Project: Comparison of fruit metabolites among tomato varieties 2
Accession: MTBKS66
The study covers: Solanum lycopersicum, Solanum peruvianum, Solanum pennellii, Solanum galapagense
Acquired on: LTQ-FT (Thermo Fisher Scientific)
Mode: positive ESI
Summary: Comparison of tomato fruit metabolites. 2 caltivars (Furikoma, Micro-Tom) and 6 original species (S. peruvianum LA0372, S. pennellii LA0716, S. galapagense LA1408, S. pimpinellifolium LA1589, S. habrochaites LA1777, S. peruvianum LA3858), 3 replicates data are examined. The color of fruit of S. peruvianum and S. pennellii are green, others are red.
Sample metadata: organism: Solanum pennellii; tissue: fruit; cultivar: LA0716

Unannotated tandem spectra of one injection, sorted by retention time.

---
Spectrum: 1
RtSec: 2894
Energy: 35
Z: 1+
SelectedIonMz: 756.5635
m_z: [500.301,496.414,615.389,478.747,275.218,517.973,545.530,611.832,592.299,502.381,499.223,433.525,738.540,355.309]
y: [1000,924,835,262,172,152,147,135,121,109,105,105,101,96]

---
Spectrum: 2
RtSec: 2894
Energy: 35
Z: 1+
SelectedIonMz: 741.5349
m_z: [600.552,599.645]
y: [1000,212]

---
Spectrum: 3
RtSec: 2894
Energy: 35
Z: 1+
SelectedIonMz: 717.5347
m_z: [576.377]
y: [1000]

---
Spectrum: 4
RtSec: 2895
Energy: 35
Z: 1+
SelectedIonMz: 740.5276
m_z: [599.404]
y: [1000]

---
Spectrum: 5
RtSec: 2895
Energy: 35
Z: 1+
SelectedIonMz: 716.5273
m_z: [575.496]
y: [1000]

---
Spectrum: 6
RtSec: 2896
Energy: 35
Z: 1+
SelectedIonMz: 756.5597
m_z: [500.283,496.459,578.303,615.585,478.357,599.404,499.610,409.449,573.738,664.802,518.273,739.693,476.288,319.866]
y: [1000,965,843,751,703,353,331,318,231,192,149,139,107,84]

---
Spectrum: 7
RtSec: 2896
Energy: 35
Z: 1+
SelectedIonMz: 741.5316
m_z: [600.417,599.405]
y: [1000,220]

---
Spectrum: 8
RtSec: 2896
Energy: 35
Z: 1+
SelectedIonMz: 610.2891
m_z: [449.227,398.270,397.256,448.208,578.287,195.124,437.258,366.317,369.195,365.315,196.144,368.174,436.186,236.236]
y: [1000,886,352,333,304,136,128,92,76,72,65,63,62,50]

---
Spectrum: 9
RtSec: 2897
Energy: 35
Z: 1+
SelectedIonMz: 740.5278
m_z: [599.417]
y: [1000]

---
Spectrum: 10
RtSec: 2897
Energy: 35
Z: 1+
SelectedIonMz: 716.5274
m_z: [575.454]
y: [1000]

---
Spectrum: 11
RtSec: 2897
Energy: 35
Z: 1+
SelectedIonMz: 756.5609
m_z: [500.288,615.259,496.453,478.495,738.247,573.344,735.723,261.297,255.118,669.028,578.791,281.207,566.621,517.891]
y: [1000,578,540,387,344,288,126,103,95,76,73,68,67,57]

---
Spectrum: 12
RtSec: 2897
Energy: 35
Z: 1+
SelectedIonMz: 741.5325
m_z: [600.419,599.399]
y: [1000,234]
